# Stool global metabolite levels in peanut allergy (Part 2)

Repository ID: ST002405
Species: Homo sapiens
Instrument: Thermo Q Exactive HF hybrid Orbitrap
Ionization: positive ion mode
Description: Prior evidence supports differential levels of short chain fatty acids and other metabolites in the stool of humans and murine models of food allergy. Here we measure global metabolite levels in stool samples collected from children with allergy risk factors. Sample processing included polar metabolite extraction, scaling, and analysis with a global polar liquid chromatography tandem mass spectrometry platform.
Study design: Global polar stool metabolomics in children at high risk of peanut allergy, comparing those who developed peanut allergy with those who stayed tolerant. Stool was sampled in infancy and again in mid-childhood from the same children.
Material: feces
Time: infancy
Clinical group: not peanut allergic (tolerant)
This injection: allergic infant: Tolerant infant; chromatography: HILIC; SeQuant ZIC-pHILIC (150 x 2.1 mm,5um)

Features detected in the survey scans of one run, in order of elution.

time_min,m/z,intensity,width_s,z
9.15,239.104,2.5e5,21,-
9.15,335.183,2.0e5,10,-
9.15,118.391,1.7e5,15,-
9.15,335.179,1.6e5,11,-
9.15,621.301,1.3e5,10,-
9.15,381.189,1.2e5,35,-
9.18,264.107,8.5e5,15,1
9.18,215.102,5.6e5,15,-
9.18,100.076,4.7e5,18,-
9.18,260.125,4.5e5,18,-
9.18,118.099,3.1e5,18,-
9.18,144.983,2.6e5,10,-
9.18,247.091,2.4e5,15,-
9.18,118.074,2.4e5,10,-
9.18,133.061,2.3e5,11,-
9.18,116.093,2.1e5,6,-
9.18,128.071,1.7e5,10,-
9.18,219.105,1.6e5,13,-
9.18,144.605,1.5e5,7,-
9.18,164.074,1.4e5,9,-
9.18,358.195,1.4e5,11,-
9.18,244.128,1.4e5,15,-
9.18,286.090,1.4e5,7,-
9.18,477.221,1.3e5,10,-
9.18,214.083,1.3e5,6,-
9.20,190.108,4.7e5,23,-
9.20,247.093,3.5e5,7,-
9.20,117.782,3.0e5,8,3
9.20,118.392,2.6e5,12,-
9.20,282.107,1.6e5,22,-
9.20,284.126,1.6e5,7,-
9.20,214.092,1.3e5,10,-
9.22,392.164,7.1e5,15,1
9.22,294.119,6.3e5,13,1
9.22,177.087,5.5e5,34,-
9.22,213.099,4.9e5,15,-
9.22,116.048,3.6e5,7,-
9.22,147.077,2.9e5,15,-
9.22,345.226,2.6e5,24,-
9.22,274.091,2.5e5,22,-
